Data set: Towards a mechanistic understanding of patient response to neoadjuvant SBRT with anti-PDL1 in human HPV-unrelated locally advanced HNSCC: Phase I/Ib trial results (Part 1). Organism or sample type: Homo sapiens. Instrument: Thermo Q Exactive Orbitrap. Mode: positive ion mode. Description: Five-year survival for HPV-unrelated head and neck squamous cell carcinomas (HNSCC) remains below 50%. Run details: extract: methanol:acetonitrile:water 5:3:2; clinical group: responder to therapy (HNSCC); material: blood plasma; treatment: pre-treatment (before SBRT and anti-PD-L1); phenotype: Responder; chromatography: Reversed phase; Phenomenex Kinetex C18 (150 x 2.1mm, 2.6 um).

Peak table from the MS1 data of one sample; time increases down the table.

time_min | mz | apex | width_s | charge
2.01 | 586.358 | 8.4e4 | 2 | -
2.01 | 163.075 | 5.3e4 | 2 | -
2.01 | 156.042 | 4.3e4 | 4 | -
2.01 | 422.099 | 3.3e4 | 2 | -
2.01 | 205.086 | 3.1e4 | 1 | -
2.01 | 94.066 | 2.8e4 | 2 | -
2.01 | 98.072 | 2.7e4 | 3 | -
2.01 | 95.086 | 2.7e4 | 4 | -
2.01 | 737.577 | 2.7e4 | 4 | -
2.01 | 277.216 | 2.7e4 | 3 | -
2.01 | 87.045 | 2.6e4 | 2 | -
2.01 | 129.066 | 2.3e4 | 3 | -
2.01 | 706.590 | 2.1e4 | 4 | -
2.02 | 69.071 | 2.1e4 | 6 | -
2.03 | 587.306 | 4.3e4 | 3 | -
2.03 | 622.343 | 2.9e5 | 2 | 1
2.03 | 526.292 | 2.2e5 | 4 | 1
2.03 | 627.298 | 7.8e4 | 2 | -
2.03 | 338.341 | 2.5e4 | 4 | -
2.03 | 369.351 | 1.8e4 | 3 | -
2.03 | 142.086 | 1.5e4 | 4 | -
2.04 | 373.273 | 5.9e4 | 3 | -
2.04 | 358.295 | 2.9e4 | 2 | -
2.04 | 193.159 | 2.9e4 | 2 | -
2.04 | 83.487 | 2.5e4 | 7 | -
2.04 | 465.128 | 1.6e4 | 4 | -
2.04 | 620.363 | 2.4e5 | 2 | 1
2.04 | 82.639 | 7.9e4 | 2 | -
2.04 | 191.164 | 6.7e4 | 3 | -
2.04 | 557.295 | 6.1e4 | 2 | 1
2.04 | 233.111 | 4.0e4 | 2 | -
2.04 | 330.246 | 3.5e4 | 2 | -
2.04 | 273.253 | 2.1e4 | 2 | -
2.04 | 368.425 | 1.7e4 | 4 | -
2.04 | 777.609 | 1.3e4 | 3 | -
2.05 | 454.292 | 3.2e5 | 3 | 1
2.05 | 232.154 | 1.5e5 | 2 | -
2.05 | 264.090 | 1.2e5 | 2 | -
2.05 | 789.616 | 1.1e5 | 12 | -
2.05 | 269.258 | 1.1e5 | 3 | 1
2.05 | 750.390 | 9.9e4 | 1 | 1
2.05 | 478.292 | 8.5e4 | 4 | 1
2.05 | 432.310 | 6.3e4 | 2 | -
2.05 | 613.262 | 5.9e4 | 2 | 1
2.05 | 217.104 | 5.3e4 | 7 | -
2.05 | 177.164 | 5.0e4 | 2 | -
2.05 | 394.295 | 4.6e4 | 2 | -
2.05 | 426.321 | 3.7e4 | 2 | -
2.05 | 355.263 | 3.5e4 | 2 | -
2.05 | 800.578 | 3.3e4 | 5 | -
2.05 | 770.565 | 3.3e4 | 7 | -
2.05 | 755.345 | 2.8e4 | 2 | -
2.05 | 796.581 | 2.7e4 | 7 | -
2.05 | 778.536 | 2.3e4 | 3 | -
2.05 | 229.180 | 2.3e4 | 4 | -
2.05 | 774.562 | 2.3e4 | 4 | -
2.05 | 231.138 | 2.3e4 | 2 | -
2.05 | 747.605 | 2.2e4 | 4 | -
2.05 | 207.138 | 2.0e4 | 3 | -
2.05 | 818.588 | 2.0e4 | 2 | -
2.05 | 452.277 | 1.7e4 | 3 | -
2.05 | 764.520 | 1.6e4 | 4 | -
2.05 | 322.077 | 1.4e4 | 5 | -
2.06 | 595.348 | 1.7e5 | 2 | 1
2.06 | 591.317 | 9.3e4 | 2 | -
2.06 | 450.321 | 6.7e4 | 3 | -
2.06 | 180.102 | 4.8e4 | 3 | -
2.06 | 522.328 | 3.0e4 | 2 | -
2.06 | 830.565 | 2.0e4 | 10 | -
2.06 | 788.670 | 1.4e4 | 4 | -
2.06 | 279.093 | 2.3e5 | 3 | 1
2.06 | 268.263 | 5.8e4 | 4 | -
2.06 | 192.138 | 2.9e4 | 3 | -
2.06 | 195.174 | 2.8e4 | 2 | -
2.06 | 103.132 | 1.4e4 | 5 | -
2.06 | 174.149 | 1.1e4 | 2 | -
2.07 | 251.127 | 9.8e4 | 2 | -
2.07 | 109.065 | 4.2e4 | 3 | -
2.07 | 302.305 | 3.1e4 | 2 | -
2.07 | 209.117 | 3.1e4 | 2 | -
2.07 | 121.101 | 1.8e4 | 3 | -
2.07 | 269.138 | 1.4e4 | 2 | -
2.07 | 255.206 | 1.3e4 | 2 | -
2.07 | 207.174 | 1.1e4 | 4 | -
2.07 | 170.154 | 3.5e4 | 2 | -
2.07 | 225.148 | 1.3e4 | 2 | -
2.07 | 775.566 | 9.5e3 | 3 | -
2.08 | 650.374 | 3.0e5 | 2 | 1
2.08 | 655.329 | 1.1e5 | 2 | 1
2.08 | 678.405 | 6.3e4 | 2 | 1
2.08 | 373.185 | 5.2e4 | 2 | -
2.08 | 177.091 | 4.2e4 | 2 | -
2.08 | 418.243 | 3.2e4 | 2 | -
2.08 | 396.310 | 3.1e4 | 2 | -
2.08 | 615.336 | 2.9e4 | 2 | -
2.08 | 633.347 | 2.6e4 | 2 | -
2.08 | 745.556 | 1.6e4 | 3 | -
2.08 | 112.896 | 1.3e4 | 7 | -
2.08 | 194.154 | 1.2e4 | 5 | -
2.08 | 718.536 | 1.1e4 | 4 | -
2.08 | 170.096 | 1.0e4 | 6 | -
2.09 | 778.421 | 1.1e5 | 3 | 1
2.09 | 390.212 | 9.4e4 | 2 | -
2.09 | 783.376 | 4.5e4 | 3 | 1
2.09 | 329.005 | 4.3e4 | 2 | -
2.09 | 327.008 | 4.3e4 | 2 | -
2.09 | 311.185 | 3.6e4 | 2 | -
2.09 | 331.002 | 1.6e4 | 2 | -
2.09 | 393.285 | 7.4e4 | 3 | -
2.09 | 421.317 | 4.4e4 | 2 | -
2.09 | 376.259 | 4.4e4 | 2 | 1
2.09 | 445.279 | 2.3e4 | 3 | -
2.09 | 462.305 | 1.6e4 | 3 | -
2.10 | 305.222 | 2.9e4 | 3 | -
2.11 | 387.192 | 2.2e4 | 2 | -
2.11 | 177.055 | 2.2e4 | 3 | -
2.11 | 190.050 | 1.1e4 | 4 | -
2.11 | 725.556 | 6.8e3 | 2 | -
2.11 | 767.540 | 6.0e3 | 2 | -
2.11 | 432.238 | 1.8e5 | 3 | 1
2.11 | 460.269 | 1.2e5 | 2 | 1
2.11 | 225.196 | 4.8e4 | 7 | -
2.11 | 422.326 | 4.1e4 | 3 | 1
2.11 | 300.289 | 3.2e4 | 2 | -
2.11 | 708.415 | 2.9e4 | 2 | -
2.11 | 295.190 | 2.8e4 | 2 | -
2.11 | 282.279 | 2.3e4 | 8 | -
2.11 | 771.571 | 1.3e4 | 3 | -
2.11 | 835.600 | 7.1e3 | 5 | -
2.12 | 286.143 | 8.1e4 | 3 | -
2.12 | 172.169 | 2.8e4 | 3 | -
2.12 | 634.379 | 1.7e4 | 3 | -
2.12 | 836.461 | 1.5e4 | 2 | -
2.12 | 632.806 | 9.1e3 | 7 | -
2.14 | 806.452 | 1.5e5 | 2 | 1
2.14 | 811.407 | 8.7e4 | 2 | 1
2.14 | 372.310 | 5.6e4 | 3 | 1
2.14 | 789.426 | 2.9e4 | 2 | 1
2.14 | 683.361 | 2.8e4 | 3 | -
2.14 | 834.484 | 1.8e4 | 2 | -
2.14 | 841.417 | 9.0e3 | 2 | -
2.14 | 83.041 | 8.5e3 | 4 | -
2.14 | 725.529 | 6.8e3 | 3 | -
2.14 | 415.211 | 3.4e5 | 5 | 1
2.14 | 304.299 | 7.3e4 | 2 | 1
2.14 | 437.193 | 4.8e4 | 5 | 1
2.14 | 184.169 | 4.3e4 | 2 | -
2.14 | 119.086 | 3.6e4 | 5 | -
2.14 | 453.167 | 2.7e4 | 4 | -
2.14 | 281.138 | 2.3e4 | 5 | -
2.14 | 112.076 | 2.0e4 | 3 | -
2.14 | 287.147 | 1.6e4 | 5 | -
2.14 | 585.270 | 1.3e4 | 2 | -
2.14 | 135.081 | 1.2e4 | 2 | -
2.14 | 240.196 | 1.1e4 | 3 | -
2.14 | 299.148 | 9.8e3 | 2 | -
2.14 | 81.071 | 8.9e3 | 4 | -
2.14 | 100.113 | 7.8e3 | 5 | -
2.14 | 179.106 | 7.0e3 | 3 | -
2.14 | 195.138 | 6.5e3 | 2 | -
2.14 | 827.381 | 6.4e3 | 2 | -
2.14 | 183.174 | 6.3e3 | 4 | -
2.15 | 212.201 | 1.5e5 | 3 | 1
2.15 | 122.925 | 1.3e4 | 6 | -
2.15 | 258.279 | 9.1e3 | 3 | -
2.18 | 256.299 | 1.9e5 | 3 | 1
2.18 | 398.326 | 1.7e5 | 2 | 1
2.18 | 401.216 | 1.6e5 | 2 | 1
2.18 | 423.198 | 1.3e5 | 2 | 1
2.18 | 446.274 | 1.1e5 | 2 | 1
2.18 | 278.247 | 8.7e4 | 3 | 1
2.18 | 864.494 | 3.2e4 | 2 | -
2.18 | 439.172 | 3.0e4 | 2 | -
2.18 | 302.232 | 2.0e4 | 3 | -
2.18 | 869.449 | 1.5e4 | 2 | -
2.18 | 741.402 | 1.4e4 | 2 | -
2.18 | 183.080 | 1.3e4 | 2 | -
2.18 | 318.240 | 1.2e4 | 2 | -
2.18 | 313.237 | 1.0e4 | 2 | -
2.18 | 285.206 | 9.5e3 | 3 | -
2.18 | 716.521 | 7.8e3 | 5 | -
2.18 | 223.169 | 6.3e3 | 3 | -
2.18 | 82.946 | 5.3e3 | 4 | -
2.18 | 206.058 | 4.9e3 | 3 | -
2.18 | 448.341 | 3.9e4 | 3 | -
2.19 | 129.139 | 1.0e4 | 15 | -
2.20 | 279.206 | 1.8e4 | 2 | -
2.20 | 195.101 | 8.0e3 | 2 | -
2.22 | 357.278 | 1.0e5 | 3 | 1
2.22 | 294.242 | 2.2e4 | 3 | -
2.22 | 375.289 | 1.4e4 | 2 | -
2.22 | 298.346 | 1.3e4 | 3 | -
2.22 | 296.294 | 1.0e4 | 9 | -
2.22 | 174.128 | 6.8e3 | 8 | -
2.23 | 281.164 | 4.3e4 | 4 | 1
2.23 | 207.032 | 5.4e3 | 2 | -
2.23 | 87.045 | 5.2e3 | 3 | -
2.23 | 604.332 | 1.1e5 | 3 | 1
2.23 | 625.261 | 1.6e4 | 2 | -
2.24 | 609.287 | 6.8e4 | 3 | 1
2.24 | 119.082 | 9.5e3 | 9 | -
2.24 | 299.061 | 8.9e3 | 15 | -
2.24 | 89.060 | 7.4e3 | 8 | -
2.24 | 118.123 | 7.0e3 | 4 | -
2.24 | 128.045 | 6.4e3 | 5 | -
2.24 | 197.153 | 5.3e3 | 4 | -
2.26 | 248.059 | 7.8e3 | 4 | -
2.26 | 474.306 | 2.3e5 | 2 | 1
2.26 | 467.204 | 8.9e4 | 2 | 1
2.26 | 450.357 | 4.1e4 | 2 | -
2.26 | 256.263 | 8.3e3 | 5 | -
2.26 | 546.353 | 7.9e3 | 5 | -
2.27 | 101.043 | 5.3e4 | 28 | -
2.27 | 82.638 | 2.5e4 | 3 | -
2.27 | 155.081 | 1.2e4 | 5 | -
2.27 | 110.084 | 8.3e3 | 4 | -
2.28 | 280.263 | 9.7e4 | 3 | 1
2.28 | 320.256 | 1.8e4 | 3 | -
2.28 | 137.065 | 9.0e3 | 6 | -
2.28 | 263.237 | 9.0e3 | 3 | -
2.28 | 73.077 | 8.6e3 | 4 | -
2.28 | 130.098 | 7.1e3 | 7 | -
2.28 | 186.185 | 6.8e3 | 6 | -
2.28 | 267.172 | 6.9e4 | 2 | -
2.28 | 136.076 | 1.6e4 | 2 | -
2.28 | 85.068 | 1.4e4 | 6 | -
2.28 | 73.049 | 7.9e3 | 4 | -
2.29 | 83.040 | 2.3e4 | 10 | -
2.29 | 235.169 | 1.4e4 | 2 | -
2.29 | 167.101 | 1.3e4 | 3 | -
2.29 | 140.058 | 1.0e4 | 6 | -
2.29 | 134.045 | 9.1e3 | 4 | -
2.29 | 66.035 | 9.1e3 | 3 | -
2.29 | 111.067 | 6.0e3 | 3 | -
2.30 | 126.074 | 8.3e3 | 3 | -
2.30 | 365.136 | 1.8e4 | 2 | -
2.31 | 332.330 | 6.1e4 | 3 | -
2.31 | 253.227 | 3.1e4 | 4 | -
2.31 | 232.985 | 2.3e4 | 8 | -
2.31 | 480.308 | 2.1e4 | 21 | -
2.31 | 163.075 | 1.9e4 | 2 | -
2.31 | 136.075 | 1.7e4 | 10 | -
2.31 | 272.258 | 1.4e4 | 5 | -
2.31 | 223.988 | 1.3e4 | 4 | -
2.31 | 318.240 | 1.2e4 | 3 | -
2.31 | 128.045 | 9.1e3 | 5 | -
2.32 | 660.394 | 1.0e5 | 2 | 1
2.32 | 653.292 | 7.5e4 | 2 | 1
2.32 | 296.258 | 5.1e4 | 3 | -
2.32 | 281.247 | 4.7e4 | 2 | -
2.32 | 366.373 | 3.9e4 | 3 | -
2.32 | 615.336 | 3.5e4 | 2 | -
2.32 | 399.250 | 3.2e4 | 2 | -
2.32 | 219.174 | 2.6e4 | 2 | -
2.32 | 200.201 | 1.6e4 | 4 | -
2.32 | 402.358 | 1.3e4 | 2 | -
2.32 | 832.581 | 1.2e4 | 8 | -
2.32 | 274.012 | 1.1e4 | 2 | -
2.32 | 279.232 | 1.0e4 | 2 | -
2.32 | 802.532 | 9.8e3 | 2 | -
2.32 | 730.536 | 9.5e3 | 6 | -
2.32 | 169.108 | 9.0e3 | 19 | -
2.32 | 766.535 | 8.9e3 | 2 | -
2.32 | 184.957 | 1.3e4 | 28 | -
2.32 | 241.074 | 1.1e4 | 3 | -
2.32 | 182.081 | 7.7e3 | 4 | -
2.33 | 400.342 | 2.5e5 | 3 | 1
2.33 | 112.896 | 1.9e4 | 5 | -
2.33 | 85.068 | 1.7e4 | 5 | -
2.33 | 122.925 | 1.6e4 | 6 | -
2.33 | 813.618 | 9.0e3 | 3 | -
2.33 | 85.061 | 7.4e3 | 8 | -
2.34 | 340.357 | 2.8e4 | 5 | -
2.34 | 239.095 | 1.2e4 | 2 | -
2.34 | 115.070 | 1.0e4 | 22 | -
2.34 | 145.097 | 9.1e3 | 3 | -
2.34 | 740.521 | 7.5e3 | 8 | -
2.35 | 85.048 | 1.4e4 | 23 | -
2.35 | 149.023 | 8.2e4 | 3 | -
2.35 | 279.159 | 7.0e4 | 3 | 1
2.35 | 301.141 | 1.9e4 | 2 | -
2.35 | 317.115 | 1.6e4 | 2 | -
2.35 | 190.050 | 1.6e4 | 3 | -
2.35 | 205.086 | 1.5e4 | 5 | -
2.35 | 668.176 | 1.4e4 | 24 | -
2.35 | 90.092 | 1.1e4 | 16 | -
2.35 | 156.065 | 1.1e4 | 31 | -
2.35 | 166.061 | 9.5e3 | 15 | -
2.35 | 771.570 | 9.4e3 | 2 | -
2.35 | 111.044 | 9.3e3 | 8 | -
2.35 | 134.045 | 9.0e3 | 5 | -
2.35 | 87.045 | 8.9e3 | 4 | -
2.35 | 124.076 | 8.5e3 | 3 | -
2.35 | 169.086 | 8.4e3 | 10 | -
2.36 | 114.103 | 1.4e4 | 7 | -
2.37 | 198.107 | 1.1e4 | 7 | -
2.37 | 118.065 | 1.0e4 | 6 | -
2.37 | 140.126 | 1.0e4 | 5 | -
2.37 | 147.056 | 8.1e3 | 5 | -
2.38 | 128.045 | 1.5e4 | 15 | -
2.38 | 448.339 | 1.3e4 | 3 | -
2.38 | 153.066 | 1.1e4 | 22 | -
2.38 | 465.128 | 1.1e4 | 16 | -
2.38 | 122.084 | 9.2e3 | 5 | -
2.38 | 326.378 | 2.2e4 | 3 | -
2.38 | 219.107 | 7.8e3 | 3 | -
2.38 | 192.124 | 7.8e3 | 3 | -
2.39 | 232.119 | 1.4e4 | 4 | -
2.39 | 166.086 | 1.1e4 | 10 | -
2.39 | 136.082 | 1.0e4 | 5 | -
2.40 | 238.130 | 1.3e5 | 90 | -
2.40 | 82.639 | 2.3e4 | 4 | -
2.40 | 83.487 | 2.1e4 | 5 | -
2.40 | 281.051 | 1.5e4 | 11 | -
2.40 | 257.114 | 1.3e4 | 3 | -
2.40 | 669.175 | 1.1e4 | 13 | -
2.40 | 156.102 | 1.1e4 | 21 | -
2.40 | 207.033 | 1.0e4 | 5 | -
2.40 | 538.149 | 9.1e3 | 2 | -
2.40 | 139.158 | 9.0e3 | 3 | -
2.40 | 192.088 | 8.6e3 | 5 | -
2.40 | 174.128 | 7.8e3 | 4 | -
2.40 | 391.284 | 7.6e3 | 3 | -
2.40 | 216.088 | 7.5e3 | 5 | -
2.40 | 390.111 | 1.3e4 | 9 | -
2.40 | 611.167 | 1.3e4 | 12 | -
2.40 | 595.135 | 1.1e4 | 3 | -
2.40 | 374.098 | 9.7e3 | 3 | -
2.40 | 147.079 | 9.4e3 | 5 | -
2.40 | 189.113 | 8.4e3 | 3 | -
2.40 | 254.248 | 7.3e3 | 4 | -
2.41 | 284.331 | 1.7e4 | 4 | -
2.41 | 156.041 | 1.6e4 | 8 | -
2.41 | 299.061 | 7.0e3 | 3 | -
2.42 | 840.523 | 1.2e4 | 8 | -
2.42 | 121.059 | 1.1e4 | 9 | -
2.42 | 114.043 | 1.0e4 | 9 | -
2.42 | 137.065 | 1.0e4 | 9 | -
2.42 | 110.035 | 1.0e4 | 15 | -
2.42 | 160.097 | 9.3e3 | 17 | -
2.42 | 189.077 | 8.0e3 | 4 | -
2.42 | 660.394 | 2.6e5 | 2 | 1
2.42 | 665.350 | 2.4e5 | 2 | 1
2.42 | 681.324 | 2.9e4 | 2 | -
2.42 | 688.426 | 2.7e4 | 2 | -
2.42 | 452.373 | 2.1e4 | 3 | -
2.42 | 124.076 | 9.6e3 | 4 | -
2.42 | 240.232 | 9.1e3 | 8 | -
2.43 | 104.107 | 3.1e5 | 3 | -
2.43 | 298.274 | 2.5e4 | 2 | -
2.43 | 343.295 | 2.2e4 | 13 | -
2.43 | 280.263 | 2.0e4 | 2 | -
2.43 | 802.534 | 1.2e4 | 5 | -
2.43 | 797.585 | 1.1e4 | 9 | -
2.43 | 158.964 | 1.0e4 | 4 | -
2.43 | 763.594 | 1.0e4 | 2 | -
2.43 | 706.537 | 7.2e3 | 5 | -
2.44 | 135.003 | 1.8e4 | 24 | -
2.45 | 307.274 | 3.8e4 | 3 | -
2.45 | 83.040 | 2.6e4 | 7 | -
2.45 | 125.096 | 2.2e4 | 5 | -
2.45 | 118.065 | 1.6e4 | 6 | -
2.45 | 224.067 | 1.2e4 | 24 | -
2.45 | 107.086 | 9.2e3 | 3 | -
2.45 | 86.037 | 8.7e3 | 2 | -
2.45 | 152.107 | 7.4e3 | 3 | -
2.46 | 170.117 | 4.2e4 | 3 | -
2.46 | 352.245 | 3.4e4 | 4 | -
2.46 | 109.102 | 2.1e4 | 5 | -
2.46 | 595.156 | 1.4e4 | 8 | -
2.46 | 168.065 | 1.2e4 | 27 | -
2.46 | 375.321 | 1.2e4 | 4 | -
2.47 | 82.042 | 1.1e4 | 5 | -
2.47 | 173.117 | 1.1e4 | 3 | -
2.47 | 119.082 | 1.0e4 | 8 | -
2.47 | 81.018 | 9.6e3 | 21 | -
2.47 | 85.062 | 8.1e3 | 3 | -
2.47 | 219.123 | 7.6e3 | 5 | -
2.48 | 104.107 | 7.3e4 | 2 | -
2.48 | 73.077 | 1.0e4 | 8 | -
2.48 | 127.062 | 8.8e3 | 6 | -
2.48 | 189.077 | 7.5e3 | 7 | -
2.49 | 172.133 | 5.6e4 | 4 | -
2.49 | 142.123 | 1.5e4 | 6 | -
2.49 | 129.046 | 1.4e4 | 22 | -
2.49 | 142.050 | 1.2e4 | 32 | -
2.49 | 139.158 | 8.7e3 | 5 | -
2.49 | 143.034 | 6.1e4 | 17 | -
2.49 | 155.106 | 1.9e4 | 4 | -
2.49 | 188.128 | 1.9e4 | 2 | -
2.49 | 85.029 | 1.6e4 | 42 | -
2.49 | 115.076 | 1.3e4 | 23 | -
2.49 | 160.080 | 1.2e4 | 7 | -
2.49 | 219.107 | 1.1e4 | 5 | -
2.49 | 234.098 | 1.0e4 | 4 | -
2.49 | 374.098 | 1.0e4 | 7 | -
2.49 | 171.138 | 7.9e3 | 5 | -
2.49 | 109.059 | 7.6e3 | 3 | -
2.49 | 67.030 | 7.6e3 | 10 | -
2.49 | 257.114 | 6.9e3 | 3 | -
